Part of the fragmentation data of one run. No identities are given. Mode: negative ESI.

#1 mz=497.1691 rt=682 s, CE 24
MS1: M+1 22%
mass/charge | relative abundance
--- | ---
61.9869 | 0.18
120.8376 | 0.11
154.0016 | 0.15
171.9832 | 0.27
211.1966 | 0.14
349.2452 | 0.13
429.0625 | 0.12
459.4494 | 0.14
497.1671 | 1.00

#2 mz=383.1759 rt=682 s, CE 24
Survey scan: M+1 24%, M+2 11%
mass/charge | relative abundance
--- | ---
59.0125 | 1.00
92.0746 | 0.43
95.0624 | 0.10
136.9670 | 0.10
262.9685 | 0.10
268.8616 | 0.11
269.8779 | 0.12
289.7942 | 0.10
297.1549 | 0.16
305.6966 | 0.12
323.1542 | 0.43
325.1869 | 0.12
332.0042 | 0.10

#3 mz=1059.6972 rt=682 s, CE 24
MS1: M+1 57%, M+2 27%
mass/charge | relative abundance
--- | ---
77.0769 | 0.18
156.8485 | 0.22
281.2494 | 0.55
311.1692 | 1.00
312.1731 | 0.28
381.2777 | 0.24
528.0967 | 0.25
555.7004 | 0.20
747.5181 | 0.31

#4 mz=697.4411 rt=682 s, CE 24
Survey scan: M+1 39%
mass/charge | relative abundance
--- | ---
57.9744 | 0.25
60.0189 | 0.19
112.8839 | 0.23
364.9859 | 0.26
429.9216 | 0.32
505.3215 | 1.00
506.3199 | 0.39

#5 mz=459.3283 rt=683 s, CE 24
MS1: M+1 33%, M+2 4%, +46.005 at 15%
mass/charge | relative abundance
--- | ---
51.0376 | 0.05
61.9868 | 0.01
92.0735 | 0.03
155.1331 | 0.02
254.1729 | 0.02
358.8980 | 0.02
459.3281 | 1.00

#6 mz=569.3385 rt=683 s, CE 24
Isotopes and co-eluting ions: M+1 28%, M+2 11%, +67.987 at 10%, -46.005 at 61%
mass/charge | relative abundance
--- | ---
61.9870 | 0.12
63.9615 | 0.11
64.9741 | 0.12
83.0649 | 0.13
92.0738 | 0.12
381.4693 | 0.13
391.2351 | 1.00
392.2385 | 0.25
392.4206 | 0.13
523.3323 | 0.37

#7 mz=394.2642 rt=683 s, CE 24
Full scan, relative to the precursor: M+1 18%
mass/charge | relative abundance
--- | ---
59.0126 | 1.00
60.0159 | 0.12
61.9871 | 0.48
72.0241 | 0.09
78.0767 | 0.08
92.0737 | 0.25
101.0436 | 0.09
129.0501 | 0.12
182.0450 | 0.12
311.1696 | 0.35
311.2961 | 0.26
312.1743 | 0.10
325.1844 | 0.56
326.1881 | 0.16
326.9830 | 0.10

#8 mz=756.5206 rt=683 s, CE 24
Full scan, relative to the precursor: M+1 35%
mass/charge | relative abundance
--- | ---
61.9869 | 0.29
92.0725 | 0.71
92.0775 | 0.48
254.9281 | 0.38
281.2492 | 0.46
293.2124 | 0.64
311.2993 | 0.49
333.8691 | 0.39
392.9034 | 0.46
453.3759 | 0.40
697.3904 | 1.00

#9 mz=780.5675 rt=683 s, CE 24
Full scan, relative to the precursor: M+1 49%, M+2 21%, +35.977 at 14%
mass/charge | relative abundance
--- | ---
61.9870 | 1.00
67.9421 | 0.08
92.0754 | 0.14
110.0438 | 0.07
133.1362 | 0.09
242.8102 | 0.07
257.7878 | 0.09
319.2280 | 0.10
348.0064 | 0.08
458.7681 | 0.08
703.7058 | 0.10

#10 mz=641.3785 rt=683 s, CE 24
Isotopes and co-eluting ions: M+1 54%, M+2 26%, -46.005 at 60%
mass/charge | relative abundance
--- | ---
61.9870 | 0.43
68.0291 | 0.29
92.0750 | 0.81
236.1060 | 0.38
463.2752 | 1.00
505.3226 | 0.77
536.4933 | 0.41
595.3704 | 0.50

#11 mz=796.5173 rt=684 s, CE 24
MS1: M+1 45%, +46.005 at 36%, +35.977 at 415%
mass/charge | relative abundance
--- | ---
61.9871 | 1.00
67.9574 | 0.49
92.0739 | 0.95
115.9196 | 0.66
116.9690 | 0.57
156.1736 | 0.68
212.9244 | 0.57
244.8662 | 0.58
253.2154 | 0.58
463.4918 | 0.59
652.3047 | 0.62
750.6331 | 0.66
753.1147 | 0.74
765.5421 | 0.57

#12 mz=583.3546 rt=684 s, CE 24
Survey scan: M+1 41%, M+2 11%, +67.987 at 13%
mass/charge | relative abundance
--- | ---
57.9446 | 0.13
61.9870 | 0.22
123.9898 | 0.17
221.0620 | 0.18
391.2350 | 1.00
392.2375 | 0.31
436.0523 | 0.19
521.1328 | 0.21

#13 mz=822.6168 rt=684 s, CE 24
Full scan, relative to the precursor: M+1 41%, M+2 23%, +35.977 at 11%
mass/charge | relative abundance
--- | ---
61.9870 | 1.00
92.0711 | 0.07
92.0771 | 0.07
253.2185 | 0.15
283.2657 | 0.04
301.2179 | 0.29
302.2247 | 0.08
583.7158 | 0.04
762.4977 | 0.05

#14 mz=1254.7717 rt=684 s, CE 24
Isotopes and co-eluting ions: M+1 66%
mass/charge | relative abundance
--- | ---
92.0757 | 1.00
145.9559 | 0.29
164.9841 | 0.23
476.2757 | 0.32
521.9239 | 0.29
657.1498 | 0.29
751.4380 | 0.31
1097.0044 | 0.31
1111.8055 | 0.32
1228.5494 | 0.31

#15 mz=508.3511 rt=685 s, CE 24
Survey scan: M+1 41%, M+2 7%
mass/charge | relative abundance
--- | ---
59.0126 | 0.70
60.0860 | 0.04
61.9870 | 1.00
92.0708 | 0.08
92.0765 | 0.17
111.8458 | 0.04
200.1604 | 0.06
437.2245 | 0.05

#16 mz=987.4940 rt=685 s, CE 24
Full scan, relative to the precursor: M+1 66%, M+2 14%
mass/charge | relative abundance
--- | ---
69.0742 | 0.20
77.9877 | 0.21
92.0715 | 0.51
92.0773 | 0.58
125.0103 | 0.26
272.9467 | 0.25
305.2499 | 0.28
348.1459 | 0.26
491.3969 | 0.26
615.1298 | 0.28
809.4262 | 0.35
887.5663 | 1.00
888.5676 | 0.42

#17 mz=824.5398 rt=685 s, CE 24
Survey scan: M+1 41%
mass/charge | relative abundance
--- | ---
61.9871 | 1.00
62.0339 | 0.04
76.9787 | 0.05
92.0764 | 0.16
149.8202 | 0.05
209.9960 | 0.04
241.0113 | 0.05
253.2181 | 0.06
257.2292 | 0.05
301.2180 | 0.09
339.1040 | 0.04
354.3223 | 0.05
520.5273 | 0.05
824.5464 | 0.08

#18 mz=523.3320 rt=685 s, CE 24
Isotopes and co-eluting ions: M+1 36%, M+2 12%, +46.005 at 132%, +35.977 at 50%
mass/charge | relative abundance
--- | ---
51.0558 | 0.11
56.9695 | 0.13
61.9870 | 0.83
391.2371 | 1.00
430.7643 | 0.19

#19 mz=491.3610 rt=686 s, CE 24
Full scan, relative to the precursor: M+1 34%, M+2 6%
mass/charge | relative abundance
--- | ---
54.9441 | 0.44
61.9868 | 0.56
80.0977 | 0.44
92.0716 | 0.96
92.0770 | 1.00
113.9599 | 0.42
264.8016 | 0.51
269.0448 | 0.46
331.2705 | 0.47

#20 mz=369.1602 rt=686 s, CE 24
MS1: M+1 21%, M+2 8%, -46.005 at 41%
mass/charge | relative abundance
--- | ---
61.9868 | 0.43
82.0398 | 0.33
92.0746 | 1.00
266.9107 | 0.33
298.7415 | 0.32
311.1687 | 0.61
353.3365 | 0.32

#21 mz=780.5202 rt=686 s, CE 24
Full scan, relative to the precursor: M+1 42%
mass/charge | relative abundance
--- | ---
57.9882 | 0.06
61.9870 | 1.00
83.0660 | 0.06
92.0763 | 0.20
116.0762 | 0.07
141.0554 | 0.14
174.1674 | 0.06
255.2345 | 0.12
281.2516 | 0.08
283.2644 | 0.08
317.2125 | 0.14
445.4321 | 0.09
531.2465 | 0.08
780.5151 | 0.12

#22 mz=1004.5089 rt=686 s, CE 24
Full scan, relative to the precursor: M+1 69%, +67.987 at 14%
mass/charge | relative abundance
--- | ---
78.0904 | 0.19
92.0726 | 0.70
129.0891 | 0.22
277.8094 | 0.23
315.9388 | 0.33
389.9789 | 0.50
407.1158 | 0.26
642.1679 | 0.24
655.2397 | 0.51
656.2366 | 1.00
657.2340 | 0.45
791.4566 | 0.29

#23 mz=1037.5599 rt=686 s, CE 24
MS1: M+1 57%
mass/charge | relative abundance
--- | ---
88.0510 | 0.14
92.0736 | 0.49
133.0488 | 0.15
388.1557 | 0.17
445.8239 | 0.16
452.8964 | 0.17
584.5312 | 0.16
688.2297 | 0.19
887.5627 | 1.00
888.5615 | 0.33

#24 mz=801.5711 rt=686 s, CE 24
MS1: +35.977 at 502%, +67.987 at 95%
mass/charge | relative abundance
--- | ---
61.9870 | 0.40
83.0238 | 0.91
86.0218 | 0.38
255.0784 | 0.43
281.2490 | 0.90
307.2636 | 0.71
309.2801 | 1.00
331.3279 | 0.39
366.0816 | 0.42
388.3813 | 0.39
469.2226 | 0.42

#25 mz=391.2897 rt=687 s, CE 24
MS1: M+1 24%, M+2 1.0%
mass/charge | relative abundance
--- | ---
59.0125 | 1.00

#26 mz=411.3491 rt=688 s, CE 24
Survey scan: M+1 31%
mass/charge | relative abundance
--- | ---
62.0879 | 0.14
69.0332 | 0.60
83.0489 | 0.30
92.0725 | 0.28
92.0774 | 0.25
99.9463 | 0.18
113.0232 | 0.97
311.1689 | 0.25
325.1869 | 1.00
405.7462 | 0.18
411.3436 | 0.26

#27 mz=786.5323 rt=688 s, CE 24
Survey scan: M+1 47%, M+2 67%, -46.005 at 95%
mass/charge | relative abundance
--- | ---
61.9870 | 0.38
72.0840 | 0.26
92.0721 | 0.61
92.0780 | 0.51
161.0402 | 0.25
172.9763 | 0.26
227.2027 | 0.34
241.7414 | 0.28
277.2187 | 1.00
358.2733 | 0.31
374.6638 | 0.33
425.9206 | 0.32

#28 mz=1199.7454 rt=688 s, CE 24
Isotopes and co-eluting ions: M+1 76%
mass/charge | relative abundance
--- | ---
141.1010 | 0.12
201.9856 | 0.12
363.2158 | 0.11
586.2383 | 0.11
735.5761 | 0.12
857.3264 | 0.11
887.5674 | 1.00
888.5659 | 0.36
1138.2805 | 0.14

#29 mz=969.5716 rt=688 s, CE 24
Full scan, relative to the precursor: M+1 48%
mass/charge | relative abundance
--- | ---
92.0740 | 0.11
152.9957 | 0.06
241.0123 | 0.31
283.2655 | 0.20
305.2491 | 0.19
419.2584 | 0.13
581.3090 | 0.14
599.3280 | 0.05
621.7648 | 0.04
885.5430 | 0.09
886.5443 | 0.05
887.5686 | 1.00
888.5712 | 0.47

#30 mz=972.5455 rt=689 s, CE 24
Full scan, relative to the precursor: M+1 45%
mass/charge | relative abundance
--- | ---
92.0758 | 0.11
152.9958 | 0.07
223.0017 | 0.09
241.0124 | 0.33
283.2637 | 0.16
284.2687 | 0.06
303.2347 | 0.05
305.2492 | 0.26
306.2541 | 0.06
368.7251 | 0.04
419.2565 | 0.16
581.3088 | 0.10
582.3145 | 0.09
885.5559 | 0.06
887.4080 | 0.06
887.5688 | 1.00
888.5722 | 0.63
889.5704 | 0.14

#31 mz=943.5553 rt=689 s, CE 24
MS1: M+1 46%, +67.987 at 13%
mass/charge | relative abundance
--- | ---
67.9759 | 0.13
92.0748 | 0.34
93.0589 | 0.14
241.0119 | 0.31
266.7870 | 0.14
281.2503 | 0.29
324.7473 | 0.13
326.7059 | 0.15
349.2657 | 0.13
459.9011 | 0.15
587.8590 | 0.15
734.0846 | 0.15
861.5492 | 1.00
862.5527 | 0.50

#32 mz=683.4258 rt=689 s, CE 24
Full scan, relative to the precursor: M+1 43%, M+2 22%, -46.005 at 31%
mass/charge | relative abundance
--- | ---
51.9869 | 0.13
58.8906 | 0.12
189.0120 | 0.16
255.8558 | 0.17
421.9546 | 0.17
479.3805 | 0.15
505.3213 | 1.00
506.3243 | 0.34
637.4172 | 0.28

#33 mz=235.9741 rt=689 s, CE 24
mass/charge | relative abundance
--- | ---
59.0125 | 1.00
108.9558 | 0.04
204.9396 | 0.08

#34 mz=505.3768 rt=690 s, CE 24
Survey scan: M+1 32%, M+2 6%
mass/charge | relative abundance
--- | ---
59.0125 | 1.00
445.3543 | 0.08
446.3578 | 0.04
459.3247 | 0.13
460.3314 | 0.06

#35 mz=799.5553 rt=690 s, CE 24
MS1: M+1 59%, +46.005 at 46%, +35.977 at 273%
mass/charge | relative abundance
--- | ---
61.9870 | 0.11
83.0240 | 0.06
99.0742 | 0.06
152.9946 | 0.09
158.9748 | 0.09
253.2184 | 0.22
254.2212 | 0.08
277.2178 | 0.33
278.2202 | 0.07
283.2657 | 0.30
284.2692 | 0.07
305.2493 | 1.00
306.2541 | 0.14
493.8378 | 0.07
531.3824 | 0.06
799.5614 | 0.24

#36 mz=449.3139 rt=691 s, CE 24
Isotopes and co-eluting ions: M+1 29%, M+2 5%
mass/charge | relative abundance
--- | ---
61.9871 | 0.98
92.0727 | 1.00
131.9825 | 0.57
351.7088 | 0.69

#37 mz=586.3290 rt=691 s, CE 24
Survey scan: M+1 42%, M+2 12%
mass/charge | relative abundance
--- | ---
61.9870 | 1.00
92.0742 | 0.05
255.2331 | 0.04

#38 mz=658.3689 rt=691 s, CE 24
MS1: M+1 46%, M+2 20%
mass/charge | relative abundance
--- | ---
54.9965 | 0.04
61.9870 | 1.00
92.0728 | 0.05
108.8944 | 0.04
130.9608 | 0.06
529.3800 | 0.06

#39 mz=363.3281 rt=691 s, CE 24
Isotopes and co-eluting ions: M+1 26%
mass/charge | relative abundance
--- | ---
61.9870 | 0.14
84.0166 | 0.06
92.0733 | 0.20
363.3276 | 1.00

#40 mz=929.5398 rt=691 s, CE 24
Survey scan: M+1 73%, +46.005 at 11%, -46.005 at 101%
mass/charge | relative abundance
--- | ---
121.1607 | 0.15
127.0010 | 0.23
128.9803 | 0.14
241.0096 | 0.16
260.1810 | 0.16
268.8703 | 0.16
696.4224 | 0.18
794.6771 | 0.20
861.5555 | 1.00
862.5510 | 0.45

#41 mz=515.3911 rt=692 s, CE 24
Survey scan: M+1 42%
mass/charge | relative abundance
--- | ---
57.0167 | 0.14
61.9870 | 0.19
92.0752 | 0.43
383.1218 | 0.39
515.3885 | 1.00

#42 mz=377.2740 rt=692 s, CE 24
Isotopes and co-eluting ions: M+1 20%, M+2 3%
mass/charge | relative abundance
--- | ---
92.0719 | 0.95
92.0767 | 1.00
131.0218 | 0.59
200.1395 | 0.66
239.2770 | 0.59
289.1958 | 0.69

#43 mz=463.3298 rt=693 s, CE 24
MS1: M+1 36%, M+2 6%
mass/charge | relative abundance
--- | ---
59.0125 | 1.00
61.9871 | 0.28
311.1727 | 0.05
432.0793 | 0.04
461.3345 | 0.08

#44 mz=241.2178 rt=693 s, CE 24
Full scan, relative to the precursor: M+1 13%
mass/charge | relative abundance
--- | ---
54.0805 | 0.03
57.9742 | 0.04
59.0124 | 0.13
61.9870 | 0.16
92.0725 | 0.08
92.0772 | 0.06
97.0159 | 0.05
182.1045 | 0.05
197.1554 | 0.05
221.1154 | 0.04
239.2017 | 0.08
241.2173 | 1.00

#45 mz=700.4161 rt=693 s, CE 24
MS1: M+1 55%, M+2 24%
mass/charge | relative abundance
--- | ---
61.9871 | 1.00
92.0764 | 0.05
655.3434 | 0.04

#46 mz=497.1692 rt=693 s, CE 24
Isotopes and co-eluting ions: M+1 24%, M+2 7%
mass/charge | relative abundance
--- | ---
61.9869 | 0.26
92.0724 | 0.44
171.9832 | 0.21
172.9894 | 0.15
393.0417 | 0.18
497.1681 | 1.00

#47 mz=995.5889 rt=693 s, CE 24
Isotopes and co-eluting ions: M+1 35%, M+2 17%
mass/charge | relative abundance
--- | ---
107.1413 | 0.21
123.8310 | 0.20
177.8799 | 0.23
228.7349 | 0.20
241.0130 | 0.25
283.2662 | 0.31
284.7559 | 0.21
331.2646 | 0.25
419.2604 | 0.33
470.8937 | 0.21
649.2110 | 0.28
791.5416 | 0.26
913.5828 | 1.00
914.5740 | 0.61

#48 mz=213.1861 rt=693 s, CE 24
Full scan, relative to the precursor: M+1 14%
mass/charge | relative abundance
--- | ---
61.9869 | 0.14
66.0225 | 0.07
92.0735 | 0.15
154.8932 | 0.06
167.8713 | 0.08
180.0333 | 0.18
180.8590 | 0.15
213.1859 | 1.00

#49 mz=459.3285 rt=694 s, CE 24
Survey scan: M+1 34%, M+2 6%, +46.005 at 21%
mass/charge | relative abundance
--- | ---
51.0354 | 0.01
51.0376 | 0.05
52.9478 | 0.01
92.0753 | 0.04
122.8582 | 0.01
123.9540 | 0.02
179.0372 | 0.02
179.8178 | 0.02
287.7371 | 0.02
459.3281 | 1.00

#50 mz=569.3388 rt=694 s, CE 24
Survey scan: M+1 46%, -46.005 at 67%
mass/charge | relative abundance
--- | ---
61.8926 | 0.09
61.9869 | 0.14
92.0729 | 0.26
92.0780 | 0.10
121.0287 | 0.15
391.2352 | 1.00
392.2383 | 0.28
523.3328 | 0.29
524.3353 | 0.15

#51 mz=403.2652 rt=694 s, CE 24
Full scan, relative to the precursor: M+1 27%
mass/charge | relative abundance
--- | ---
57.9120 | 0.11
61.9870 | 0.47
128.8947 | 0.15
217.0802 | 0.13
226.9469 | 0.14
234.8071 | 0.14
269.0341 | 0.22
270.0338 | 0.24
299.0022 | 0.13
403.2643 | 1.00

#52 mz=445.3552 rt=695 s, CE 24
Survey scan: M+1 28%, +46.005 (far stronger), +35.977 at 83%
mass/charge | relative abundance
--- | ---
99.0272 | 0.22
118.0149 | 0.27
141.0216 | 0.21
170.1990 | 0.24
223.0246 | 0.25
318.2130 | 0.27
325.1835 | 0.32
445.3569 | 1.00

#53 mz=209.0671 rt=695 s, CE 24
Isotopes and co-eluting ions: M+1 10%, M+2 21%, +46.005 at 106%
mass/charge | relative abundance
--- | ---
76.9687 | 0.56
107.8957 | 0.24
117.9461 | 0.25
119.9615 | 0.47
121.1495 | 0.22
166.8699 | 0.23
174.8605 | 0.21
177.8614 | 0.22
191.0565 | 0.43
207.0119 | 0.77
209.0672 | 1.00

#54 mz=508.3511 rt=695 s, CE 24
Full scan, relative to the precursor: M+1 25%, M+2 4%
mass/charge | relative abundance
--- | ---
59.0126 | 0.77
60.0158 | 0.06
61.9871 | 1.00
92.0721 | 0.11
172.8576 | 0.07
281.8073 | 0.06
388.4324 | 0.05
503.9038 | 0.06

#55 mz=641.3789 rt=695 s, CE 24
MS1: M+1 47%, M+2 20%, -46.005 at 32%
mass/charge | relative abundance
--- | ---
56.0477 | 0.21
61.9868 | 0.36
67.0080 | 0.26
117.8681 | 0.29
216.0523 | 0.28
362.7027 | 0.27
447.5193 | 0.38
463.2733 | 1.00
505.3224 | 0.59
506.3270 | 0.35
584.4005 | 0.31
595.3777 | 0.46

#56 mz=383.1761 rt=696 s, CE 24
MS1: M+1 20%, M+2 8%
mass/charge | relative abundance
--- | ---
59.0125 | 1.00
61.9870 | 0.21
203.0880 | 0.09
297.1541 | 0.18
323.1534 | 0.28
325.1853 | 0.14

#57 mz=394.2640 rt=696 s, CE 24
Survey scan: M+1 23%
mass/charge | relative abundance
--- | ---
59.0125 | 1.00
61.9871 | 0.51
256.2832 | 0.10
259.2061 | 0.09
311.1688 | 0.40
325.1855 | 0.40
326.1898 | 0.10
349.8842 | 0.09

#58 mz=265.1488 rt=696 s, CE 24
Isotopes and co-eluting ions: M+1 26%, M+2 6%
mass/charge | relative abundance
--- | ---
53.0635 | 0.08
61.9870 | 0.18
83.0241 | 0.11
92.0745 | 0.19
118.0819 | 0.11
154.9044 | 0.09
158.1301 | 0.09
180.0331 | 0.18
216.7830 | 0.11
265.1488 | 1.00

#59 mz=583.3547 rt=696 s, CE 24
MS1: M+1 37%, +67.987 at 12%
mass/charge | relative abundance
--- | ---
92.0714 | 0.20
92.0764 | 0.31
140.0952 | 0.15
140.9289 | 0.17
337.3051 | 0.17
358.8904 | 0.16
391.2347 | 1.00
392.2363 | 0.18
523.3315 | 0.33
562.9387 | 0.18

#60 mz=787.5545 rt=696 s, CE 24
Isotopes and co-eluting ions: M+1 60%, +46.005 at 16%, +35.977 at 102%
mass/charge | relative abundance
--- | ---
59.0125 | 0.43
61.9869 | 0.71
218.2576 | 0.39
251.2026 | 0.49
269.7665 | 0.38
277.2181 | 0.87
281.2503 | 0.60
295.2657 | 1.00
296.2697 | 0.39
307.2641 | 0.39
482.7526 | 0.41
673.1355 | 0.44
703.7828 | 0.46
787.5567 | 0.49

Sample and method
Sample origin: Homo sapiens
MS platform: Thermo Q Exactive Orbitrap
Preparation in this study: Cells extracted with cold methanol (2e6 cells/mL), 30 min at -20C, clarified by centrifugation. Reversed-phase UPLC HSS T3, Q Exactive Orbitrap, top10 DDA, positive and negative modes; LipidSearch.
Run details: strain: THP1; genotype: IFITM3 overexpression; material: cultured cells; group: THP1 Oe-IFITM3; chromatography: Reversed phase; ACQUITY UPLC HSS T3 (150 x 2.1mm,1.8um)
Project: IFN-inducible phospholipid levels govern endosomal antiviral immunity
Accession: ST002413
